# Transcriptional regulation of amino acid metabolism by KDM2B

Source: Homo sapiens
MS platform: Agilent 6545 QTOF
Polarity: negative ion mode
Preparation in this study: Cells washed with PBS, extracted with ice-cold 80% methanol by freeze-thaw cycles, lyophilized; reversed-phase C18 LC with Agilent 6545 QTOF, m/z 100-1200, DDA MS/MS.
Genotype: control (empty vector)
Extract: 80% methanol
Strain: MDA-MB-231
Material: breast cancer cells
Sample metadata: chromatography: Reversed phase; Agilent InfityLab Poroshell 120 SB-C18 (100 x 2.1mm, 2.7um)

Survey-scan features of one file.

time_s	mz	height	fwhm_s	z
812	581.0037	5.3e4	9	-
812	238.0370	4.0e4	78	-
812	463.0226	1.0e5	8	-
812	349.0104	6.5e4	5	-
812	273.1711	6.1e4	5	-
812	314.9881	4.2e4	6	-
814	449.0240	1.5e5	105	-
814	334.9939	1.1e5	45	-
814	338.9887	1.0e5	21	-
814	253.1449	3.9e4	4	-
815	96.9587	3.0e5	13	-
815	525.0565	7.4e4	18	1
815	317.1973	4.5e4	4	-
815	243.1602	1.2e5	4	-
815	331.0001	7.9e4	6	-
815	641.0455	4.7e4	61	-
815	573.0195	4.7e4	8	-
816	481.0306	1.1e5	50	-
816	565.0508	1.1e5	10	-
816	377.0039	9.1e4	46	-
816	563.0331	8.1e4	12	-
816	259.1916	4.6e4	5	-
817	485.1928	1.6e5	6	1
817	206.0165	6.7e4	5	-
817	162.9815	5.8e4	60	-
817	623.0563	4.3e4	38	-
818	350.9884	7.3e4	3	-
818	289.0732	6.6e4	5	-
818	520.0301	4.2e4	67	-
818	490.9949	1.2e5	120	-
818	461.0053	1.0e5	38	-
818	350.0520	9.5e4	229	-
818	277.1811	5.1e4	6	-
819	313.1486	6.9e4	14	1
819	323.0139	1.2e5	25	-
819	239.0669	9.7e4	4	-
819	345.1479	3.6e4	4	-
820	215.1649	2.3e5	4	1
820	501.0372	1.8e5	101	-
820	467.0146	1.5e5	120	-
820	355.1763	1.0e5	5	1
820	595.0221	8.4e4	82	1
820	326.9889	7.8e4	30	-
820	287.0393	5.1e4	4	-
820	243.1792	4.5e4	4	-
821	579.0288	1.4e5	94	-
821	270.1715	1.1e5	4	-
821	425.0050	8.4e4	74	-
821	421.0107	1.2e5	39	1
821	427.0017	7.7e4	8	-
821	351.0083	7.2e4	42	-
821	599.0358	5.8e4	40	1
821	314.9883	4.0e4	4	-
822	343.0002	1.5e5	63	-
822	429.0173	9.0e4	31	-
822	244.9850	5.8e4	42	-
822	623.0549	4.0e4	6	-
822	286.9957	3.7e4	6	-
823	96.9683	2.8e5	6	-
823	360.9909	7.4e4	3	-
823	541.0305	7.3e4	48	-
823	289.0084	5.8e4	4	-
824	529.0313	1.3e5	96	-
824	237.1493	1.2e5	4	1
824	613.0100	5.9e4	26	-
824	187.0425	5.9e4	28	-
824	645.0190	5.3e4	15	-
824	506.0148	3.7e4	71	-
824	331.0461	9.8e4	202	-
824	527.0144	9.4e4	96	-
824	382.9953	8.9e4	7	-
824	393.0165	6.7e4	6	-
824	603.0098	3.8e4	5	-
825	349.0565	7.0e4	41	-
826	513.0374	9.7e4	20	1
826	495.0080	9.3e4	91	-
826	525.0182	7.4e4	10	-
826	615.0104	5.5e4	7	-
826	164.9264	4.5e4	4	-
826	243.1603	4.4e4	6	-
826	639.0297	4.3e4	47	-
826	315.0072	3.7e4	4	-
826	96.9587	2.8e5	3	-
826	332.9983	6.7e4	12	-
826	164.8350	5.6e4	17	-
826	312.9915	4.8e4	14	-
826	311.0129	3.6e4	5	-
827	375.0527	1.4e5	3	-
827	627.0276	7.2e4	40	-
827	463.0024	9.1e4	75	-
827	427.0018	8.0e4	4	-
827	361.0102	7.0e4	2	-
828	380.9982	8.7e4	10	-
829	267.1601	7.4e4	5	-
829	194.0296	6.1e4	75	-
829	287.0394	5.1e4	5	-
830	431.0142	8.6e4	47	-
830	294.0644	5.9e4	78	-
830	603.0481	4.7e4	14	-
830	295.0004	3.9e4	3	-
